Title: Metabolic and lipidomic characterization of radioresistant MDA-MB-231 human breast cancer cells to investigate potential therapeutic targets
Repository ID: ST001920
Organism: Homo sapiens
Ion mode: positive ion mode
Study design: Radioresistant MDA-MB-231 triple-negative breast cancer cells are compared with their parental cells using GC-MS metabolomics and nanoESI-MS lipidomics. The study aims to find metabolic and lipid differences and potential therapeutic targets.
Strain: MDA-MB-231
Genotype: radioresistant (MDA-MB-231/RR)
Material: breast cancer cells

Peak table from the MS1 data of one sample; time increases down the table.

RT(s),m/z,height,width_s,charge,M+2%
110,1026.6,1.8e4,1,1,-
110,593.9,2.4e4,3,-,-
110,687.8,1.8e4,2,-,-
110,793.0,1.7e4,1,-,-
110,822.6,2.4e4,4,-,-
110,599.0,2.1e4,5,-,-
110,719.7,1.9e4,1,-,-
110,707.5,1.8e4,7,1,-
111,610.4,3.2e4,4,-,-
111,746.5,3.2e4,8,-,-
111,721.4,2.7e4,4,-,-
111,811.6,2.2e4,2,1,-
111,1034.9,2.0e4,2,-,-
111,707.6,1.8e4,1,-,-
111,807.3,1.8e4,6,-,-
111,1072.3,1.7e4,3,1,-
111,1055.8,1.7e4,2,-,-
111,833.6,2.5e4,5,-,-
111,564.3,2.5e4,5,-,-
111,703.4,2.4e4,5,-,-
111,735.4,2.0e4,6,-,-
111,504.7,2.0e4,5,-,-
111,1033.2,1.8e4,3,-,-
111,508.6,2.9e4,6,-,-
111,615.0,2.6e4,5,-,-
111,895.2,2.1e4,6,-,-
111,684.0,2.0e4,7,-,-
111,797.5,2.0e4,3,-,-
111,705.7,1.7e4,2,-,-
111,983.5,1.7e4,3,-,-
111,747.7,2.2e4,9,-,-
111,836.5,2.1e4,3,-,-
111,595.5,2.0e4,1,-,-
111,613.3,1.9e4,3,-,-
111,1036.9,2.7e4,4,1,-
111,612.4,2.5e4,3,-,-
111,1034.0,2.1e4,5,-,-
111,533.2,2.1e4,9,-,-
111,1020.7,1.7e4,1,-,-
111,684.2,2.5e4,3,-,-
111,608.0,2.3e4,8,-,-
111,780.5,2.2e4,7,-,-
111,754.4,1.9e4,5,-,-
111,576.5,2.5e4,3,-,-
111,706.5,2.4e4,4,-,-
111,704.5,2.3e4,10,-,-
111,580.5,2.3e4,5,-,-
111,680.1,2.1e4,2,-,-
111,837.7,1.9e4,3,-,-
111,508.9,1.9e4,1,-,-
111,905.9,1.9e4,2,-,-
111,777.3,1.9e4,3,-,-
111,985.8,1.7e4,3,-,-
111,808.6,2.6e4,10,-,-
111,1038.8,2.0e4,4,-,-
111,811.4,2.0e4,6,-,-
111,1168.5,1.9e4,1,1,-
111,850.3,1.7e4,6,-,-
111,627.0,2.5e4,8,-,-
111,718.3,2.3e4,2,-,-
111,795.5,2.1e4,9,-,-
111,843.2,2.0e4,1,-,-
111,829.2,1.9e4,3,-,-
111,523.1,1.8e4,4,-,-
111,730.5,1.8e4,3,-,-
111,842.9,1.7e4,2,-,-
111,1168.2,1.7e4,6,-,-
112,758.1,2.9e4,5,-,-
112,825.8,2.3e4,5,1,-
112,611.9,2.3e4,7,-,-
112,1039.8,2.1e4,2,-,-
112,1157.0,2.0e4,4,-,-
112,685.1,2.0e4,3,-,-
112,639.4,1.8e4,2,-,-
112,640.4,1.7e4,3,-,-
112,585.2,3.0e4,7,-,-
112,798.5,2.9e4,3,-,-
112,480.6,2.4e4,6,-,-
112,1037.9,2.2e4,8,-,-
112,776.2,2.1e4,1,-,-
112,987.4,1.7e4,3,-,-
112,812.5,2.5e4,14,-,-
112,595.9,2.4e4,7,-,-
112,792.5,2.3e4,15,-,-
112,795.4,1.9e4,6,-,-
112,706.8,1.8e4,2,-,-
112,961.6,1.8e4,1,-,-
112,562.9,3.1e4,1,-,-
112,785.6,3.0e4,5,-,-
112,593.7,2.8e4,3,-,-
112,810.5,2.7e4,7,1,-
112,576.9,2.3e4,1,-,-
112,718.5,2.2e4,6,-,-
112,776.2,2.0e4,5,-,-
112,770.5,1.9e4,7,-,-
112,763.6,1.8e4,5,-,-
112,838.5,1.8e4,1,-,-
112,851.3,1.7e4,3,-,-
112,563.2,3.4e4,5,-,-
112,821.2,2.4e4,4,-,-
112,641.3,2.1e4,5,-,-
112,1008.5,2.0e4,3,-,-
112,676.2,2.0e4,6,-,-
112,835.4,1.8e4,1,-,-
112,1168.9,1.8e4,1,-,-
112,833.2,2.3e4,3,-,-
112,657.2,2.2e4,3,-,-
112,836.8,2.1e4,4,-,-
112,843.5,1.8e4,6,-,-
112,629.1,1.8e4,6,-,-
112,606.7,1.7e4,4,-,-
112,747.5,2.2e4,4,-,-
112,772.7,2.2e4,11,-,-
112,1156.4,1.7e4,1,-,-
112,822.9,2.7e4,9,-,-
112,798.7,2.4e4,7,-,-
112,826.1,1.9e4,6,-,-
112,1033.7,1.9e4,2,-,-
112,843.9,1.7e4,1,-,-
112,1024.9,1.7e4,2,-,-
112,614.6,1.7e4,2,-,-
113,758.9,2.9e4,3,-,-
113,1026.4,2.5e4,1,-,-
113,790.7,2.1e4,1,-,-
113,718.7,2.0e4,3,-,-
113,1014.6,2.5e4,3,-,-
113,987.0,2.2e4,4,-,-
113,580.0,1.8e4,2,-,-
113,762.3,3.1e4,4,-,-
113,626.8,2.7e4,5,-,-
113,896.2,2.5e4,4,1,-
113,820.8,2.5e4,8,-,-
113,778.3,2.3e4,3,-,-
113,522.6,2.0e4,13,-,-
113,821.5,1.9e4,4,-,-
113,719.4,1.9e4,8,-,-
113,607.7,2.3e4,6,-,-
113,903.8,2.2e4,3,-,-
113,686.1,2.1e4,6,-,-
113,623.4,1.9e4,16,-,-
113,769.6,1.8e4,1,-,-
113,824.9,1.7e4,5,-,-
113,730.6,1.7e4,3,-,-
113,609.7,3.1e4,2,-,-
113,1008.8,2.8e4,5,-,-
113,607.3,1.9e4,4,-,-
113,718.2,1.8e4,1,-,-
113,1033.3,1.7e4,3,-,-
113,615.0,2.6e4,6,1,-
113,1057.3,2.3e4,1,-,-
113,734.1,2.3e4,4,-,-
113,706.4,2.1e4,3,-,-
113,584.7,2.1e4,5,-,-
113,565.0,1.9e4,2,-,-
113,780.3,1.9e4,4,-,-
113,813.5,1.8e4,10,-,-
113,763.0,2.0e4,2,-,-
113,733.7,3.3e4,5,-,-
113,818.0,3.1e4,6,-,-
113,895.9,2.8e4,3,-,-
113,985.4,2.7e4,3,-,-
113,1039.5,2.3e4,5,-,-
113,809.7,2.3e4,8,-,-
113,607.0,2.3e4,6,-,-
113,639.4,2.2e4,2,-,-
113,1033.5,2.1e4,1,1,-
113,599.0,2.0e4,1,-,-
113,745.3,1.8e4,5,-,-
114,773.5,2.8e4,3,-,-
114,783.9,2.2e4,3,-,-
114,825.2,2.0e4,1,-,-
114,703.7,1.9e4,1,-,-
114,790.1,2.8e4,10,-,-
114,585.4,2.1e4,8,-,-
114,504.6,1.9e4,3,-,-
114,707.5,1.9e4,6,-,-
114,1040.0,1.8e4,7,-,-
114,594.1,2.7e4,7,-,-
114,797.4,1.9e4,4,-,-
114,537.1,1.7e4,6,-,-
114,782.5,2.8e4,9,-,-
114,612.9,2.6e4,7,-,-
114,795.7,2.0e4,7,-,-
114,595.3,3.1e4,3,-,-
114,532.2,2.6e4,1,-,-
114,772.8,2.2e4,8,-,-
114,735.4,1.9e4,8,-,-
114,834.0,2.3e4,12,-,-
114,562.7,2.1e4,2,-,-
114,598.7,2.0e4,3,-,-
114,984.9,2.0e4,4,1,-
114,684.2,2.0e4,1,-,-
114,720.0,3.3e4,2,-,-
114,800.0,3.0e4,2,-,-
114,507.3,2.9e4,1,-,-
114,612.0,2.8e4,3,-,-
114,768.6,2.5e4,4,1,-
114,576.2,2.4e4,5,-,-
114,1035.4,2.3e4,7,-,-
114,748.7,1.9e4,2,-,-
